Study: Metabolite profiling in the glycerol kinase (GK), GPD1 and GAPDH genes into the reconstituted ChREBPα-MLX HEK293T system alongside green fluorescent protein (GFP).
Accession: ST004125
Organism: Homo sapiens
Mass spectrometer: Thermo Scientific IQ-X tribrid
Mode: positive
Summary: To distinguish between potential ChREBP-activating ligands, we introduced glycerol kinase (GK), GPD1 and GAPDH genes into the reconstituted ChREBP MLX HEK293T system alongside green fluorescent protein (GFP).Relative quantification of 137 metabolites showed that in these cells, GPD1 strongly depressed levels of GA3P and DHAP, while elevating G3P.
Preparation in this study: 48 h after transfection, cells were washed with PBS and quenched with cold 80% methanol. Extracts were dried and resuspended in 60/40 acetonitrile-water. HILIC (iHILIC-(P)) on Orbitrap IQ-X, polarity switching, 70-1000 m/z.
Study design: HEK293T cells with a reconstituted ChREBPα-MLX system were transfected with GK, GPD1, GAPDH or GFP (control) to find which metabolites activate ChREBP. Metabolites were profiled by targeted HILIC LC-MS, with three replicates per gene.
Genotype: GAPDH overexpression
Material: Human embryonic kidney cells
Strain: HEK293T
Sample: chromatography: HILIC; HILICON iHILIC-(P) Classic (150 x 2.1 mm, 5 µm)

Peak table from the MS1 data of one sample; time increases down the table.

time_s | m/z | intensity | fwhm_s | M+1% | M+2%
95 | 325.127 | 7.4e4 | 9 | - | -
95 | 295.095 | 6.5e4 | 9 | - | -
95 | 313.105 | 6.3e4 | 9 | - | -
97 | 526.315 | 6.8e5 | 6 | - | -
97 | 339.290 | 4.8e5 | 7 | - | -
97 | 601.335 | 4.8e5 | 6 | - | -
97 | 149.023 | 3.9e5 | 7 | - | -
97 | 341.306 | 3.3e5 | 7 | - | -
97 | 223.097 | 1.8e5 | 18 | - | -
97 | 348.184 | 1.8e5 | 6 | - | -
97 | 302.208 | 1.7e5 | 6 | - | -
97 | 299.139 | 1.5e5 | 6 | - | -
97 | 300.144 | 1.2e5 | 22 | - | -
97 | 243.116 | 1.1e5 | 13 | - | -
97 | 281.079 | 1.1e5 | 6 | - | -
97 | 190.108 | 9.1e4 | 10 | - | -
97 | 210.113 | 8.7e4 | 9 | - | -
97 | 286.129 | 7.9e4 | 7 | - | -
97 | 292.176 | 6.5e4 | 9 | - | -
97 | 86.060 | 6.1e4 | 10 | - | -
98 | 258.134 | 5.8e5 | 7 | - | -
98 | 342.239 | 5.6e5 | 7 | - | -
98 | 599.320 | 5.2e5 | 6 | - | -
98 | 229.107 | 5.1e5 | 9 | - | -
98 | 315.134 | 4.9e5 | 6 | 23 | -
98 | 211.097 | 4.7e5 | 15 | - | -
98 | 241.107 | 4.2e5 | 18 | - | -
98 | 332.153 | 2.1e5 | 9 | - | -
98 | 204.123 | 1.9e5 | 15 | - | -
98 | 257.156 | 1.8e5 | 6 | - | -
98 | 177.091 | 1.7e5 | 22 | - | -
98 | 438.380 | 1.6e5 | 4 | - | -
100 | 231.170 | 5.9e5 | 6 | - | -
100 | 555.293 | 3.2e5 | 6 | - | -
100 | 313.238 | 3.0e5 | 9 | - | -
100 | 309.206 | 3.0e5 | 13 | - | -
100 | 304.122 | 3.0e5 | 13 | - | -
100 | 298.165 | 2.7e5 | 6 | - | -
100 | 255.196 | 1.9e5 | 12 | - | -
100 | 293.211 | 1.7e5 | 6 | - | -
100 | 295.227 | 1.6e5 | 10 | - | -
100 | 335.222 | 1.5e5 | 6 | - | -
100 | 193.086 | 1.4e5 | 19 | - | -
100 | 323.149 | 1.3e5 | 24 | - | -
100 | 149.133 | 1.3e5 | 12 | - | -
101 | 325.201 | 6.4e5 | 10 | - | -
101 | 271.191 | 6.1e5 | 9 | - | -
101 | 818.606 | 5.5e5 | 6 | - | -
101 | 796.620 | 5.5e5 | 7 | - | -
101 | 258.170 | 5.3e5 | 10 | - | -
101 | 295.191 | 5.2e5 | 10 | - | -
101 | 256.154 | 5.1e5 | 7 | - | -
101 | 665.307 | 5.0e5 | 6 | - | -
101 | 253.180 | 5.0e5 | 15 | - | -
101 | 251.164 | 4.8e5 | 15 | - | -
101 | 332.171 | 4.8e5 | 12 | - | -
101 | 295.154 | 4.8e5 | 12 | - | -
101 | 814.631 | 4.7e5 | 9 | - | -
101 | 300.181 | 4.7e5 | 12 | - | -
101 | 790.575 | 4.5e5 | 7 | - | -
101 | 358.223 | 4.4e5 | 7 | - | -
101 | 309.170 | 4.3e5 | 13 | - | -
101 | 820.621 | 4.1e5 | 6 | - | -
101 | 299.186 | 4.0e5 | 15 | - | -
101 | 302.160 | 3.4e5 | 22 | - | -
101 | 311.222 | 2.8e5 | 10 | - | -
101 | 307.191 | 2.6e5 | 12 | - | -
101 | 313.201 | 2.6e5 | 12 | - | -
101 | 277.180 | 2.5e5 | 9 | - | -
101 | 367.212 | 2.3e5 | 12 | - | -
101 | 339.217 | 2.2e5 | 10 | - | -
101 | 291.159 | 2.1e5 | 7 | - | -
101 | 372.202 | 2.1e5 | 9 | - | -
101 | 342.192 | 2.1e5 | 7 | - | -
101 | 277.144 | 1.9e5 | 12 | - | -
101 | 351.217 | 1.9e5 | 12 | - | -
101 | 337.202 | 1.9e5 | 13 | - | -
101 | 272.186 | 1.8e5 | 9 | - | -
101 | 286.201 | 1.8e5 | 9 | - | -
101 | 321.170 | 1.8e5 | 12 | - | -
101 | 353.233 | 1.8e5 | 6 | - | -
101 | 292.061 | 1.6e5 | 6 | - | -
101 | 279.196 | 1.6e5 | 6 | - | -
101 | 383.243 | 1.6e5 | 9 | - | -
101 | 321.207 | 1.6e5 | 6 | - | -
101 | 330.228 | 1.6e5 | 7 | - | -
101 | 372.239 | 1.6e5 | 6 | - | -
101 | 351.180 | 1.5e5 | 15 | - | -
101 | 328.212 | 1.5e5 | 7 | - | -
101 | 381.228 | 1.5e5 | 12 | - | -
101 | 297.206 | 1.5e5 | 7 | - | -
101 | 335.186 | 1.4e5 | 12 | - | -
101 | 285.206 | 1.3e5 | 15 | - | -
101 | 402.249 | 1.3e5 | 6 | - | -
101 | 379.212 | 1.3e5 | 7 | - | -
101 | 386.218 | 1.2e5 | 12 | - | -
101 | 291.196 | 1.1e5 | 7 | - | -
101 | 318.137 | 1.0e5 | 15 | - | -
101 | 381.190 | 9.6e4 | 25 | - | -
101 | 388.197 | 8.1e4 | 18 | - | -
103 | 766.575 | 6.8e5 | 7 | 58 | -
103 | 742.575 | 6.6e5 | 7 | 47 | -
103 | 774.599 | 6.4e5 | 7 | 50 | -
103 | 141.091 | 6.2e5 | 15 | - | -
103 | 84.509 | 5.7e5 | 7 | - | -
103 | 244.154 | 5.6e5 | 6 | - | -
103 | 281.175 | 4.8e5 | 13 | - | -
103 | 293.175 | 4.7e5 | 10 | - | -
103 | 84.511 | 4.4e5 | 6 | - | -
103 | 181.122 | 4.2e5 | 19 | - | -
103 | 314.160 | 4.1e5 | 7 | - | -
103 | 163.133 | 4.0e5 | 9 | - | -
103 | 330.191 | 3.7e5 | 10 | - | -
103 | 235.133 | 3.6e5 | 18 | - | -
103 | 87.399 | 3.4e5 | 7 | - | -
103 | 239.164 | 3.3e5 | 10 | - | -
103 | 344.207 | 3.1e5 | 9 | - | -
103 | 316.212 | 2.9e5 | 9 | - | -
103 | 87.401 | 2.7e5 | 6 | - | -
103 | 325.165 | 2.7e5 | 12 | - | -
103 | 84.620 | 2.6e5 | 6 | - | -
103 | 184.073 | 2.5e5 | 7 | - | -
103 | 360.202 | 2.4e5 | 13 | - | -
103 | 307.154 | 2.4e5 | 12 | - | -
103 | 355.212 | 2.3e5 | 12 | - | -
103 | 242.139 | 2.1e5 | 10 | - | -
103 | 123.964 | 2.0e5 | 18 | - | -
103 | 314.196 | 2.0e5 | 9 | - | -
103 | 360.239 | 2.0e5 | 9 | - | -
103 | 353.196 | 1.9e5 | 12 | - | -
103 | 230.139 | 1.8e5 | 16 | - | -
103 | 221.154 | 1.8e5 | 15 | - | -
103 | 290.196 | 1.8e5 | 19 | - | -
103 | 388.234 | 1.7e5 | 9 | - | -
103 | 263.164 | 1.6e5 | 13 | - | -
103 | 212.165 | 1.6e5 | 25 | - | -
103 | 293.138 | 1.5e5 | 21 | - | -
103 | 175.112 | 1.4e5 | 13 | - | -
103 | 358.186 | 1.3e5 | 18 | - | -
103 | 432.260 | 1.3e5 | 7 | - | -
103 | 383.207 | 1.2e5 | 15 | - | -
103 | 197.154 | 1.1e5 | 16 | - | -
103 | 284.149 | 9.7e4 | 15 | - | -
103 | 159.117 | 9.5e4 | 15 | - | -
104 | 251.128 | 6.8e5 | 10 | 17 | -
104 | 81.394 | 6.8e5 | 7 | - | -
104 | 744.554 | 6.6e5 | 7 | 53 | -
104 | 692.559 | 6.5e5 | 7 | 40 | -
104 | 316.176 | 6.3e5 | 9 | - | -
104 | 754.538 | 5.9e5 | 7 | 37 | -
104 | 311.186 | 5.8e5 | 12 | 18 | -
104 | 237.911 | 5.6e5 | 7 | - | -
104 | 285.170 | 5.5e5 | 15 | - | -
104 | 225.149 | 5.3e5 | 19 | - | -
104 | 195.102 | 5.3e5 | 15 | - | -
104 | 265.144 | 5.2e5 | 12 | - | -
104 | 81.396 | 5.1e5 | 7 | - | -
104 | 328.223 | 5.1e5 | 7 | - | -
104 | 326.844 | 5.0e5 | 6 | 72 | -
104 | 341.196 | 4.4e5 | 12 | - | -
104 | 279.159 | 4.1e5 | 12 | - | -
104 | 374.218 | 4.0e5 | 10 | - | -
104 | 181.086 | 3.9e5 | 16 | - | -
104 | 299.149 | 3.6e5 | 15 | - | -
104 | 84.285 | 3.5e5 | 6 | - | -
104 | 249.149 | 3.5e5 | 10 | - | -
104 | 339.180 | 3.1e5 | 12 | - | -
104 | 297.133 | 3.0e5 | 9 | - | -
104 | 121.966 | 3.0e5 | 24 | - | -
104 | 81.506 | 2.9e5 | 7 | - | -
104 | 183.137 | 2.8e5 | 10 | - | -
104 | 84.287 | 2.7e5 | 6 | - | -
104 | 346.223 | 2.7e5 | 12 | - | -
104 | 210.899 | 2.5e5 | 7 | - | -
104 | 155.070 | 2.5e5 | 25 | - | -
104 | 221.117 | 2.3e5 | 22 | - | -
104 | 311.149 | 2.3e5 | 22 | - | -
104 | 728.522 | 2.2e5 | 6 | - | -
104 | 81.507 | 2.0e5 | 6 | - | -
104 | 320.207 | 2.0e5 | 9 | - | -
104 | 265.180 | 2.0e5 | 15 | - | -
104 | 212.897 | 2.0e5 | 7 | - | -
104 | 147.117 | 1.9e5 | 9 | - | -
104 | 103.956 | 1.8e5 | 9 | - | -
104 | 223.169 | 1.7e5 | 12 | - | -
104 | 328.176 | 1.7e5 | 9 | - | -
104 | 357.191 | 1.6e5 | 10 | - | -
104 | 365.196 | 1.5e5 | 12 | - | -
104 | 369.228 | 1.5e5 | 10 | - | -
104 | 337.164 | 1.4e5 | 22 | - | -
104 | 217.122 | 1.4e5 | 10 | - | -
104 | 397.222 | 1.3e5 | 10 | - | -
104 | 189.127 | 1.3e5 | 12 | - | -
104 | 304.212 | 1.3e5 | 10 | - | -
104 | 161.133 | 1.2e5 | 16 | - | -
106 | 193.122 | 6.8e5 | 15 | - | -
106 | 692.523 | 6.8e5 | 6 | - | -
106 | 315.180 | 6.6e5 | 7 | - | -
106 | 165.091 | 6.6e5 | 9 | - | -
106 | 269.175 | 6.5e5 | 13 | 20 | -
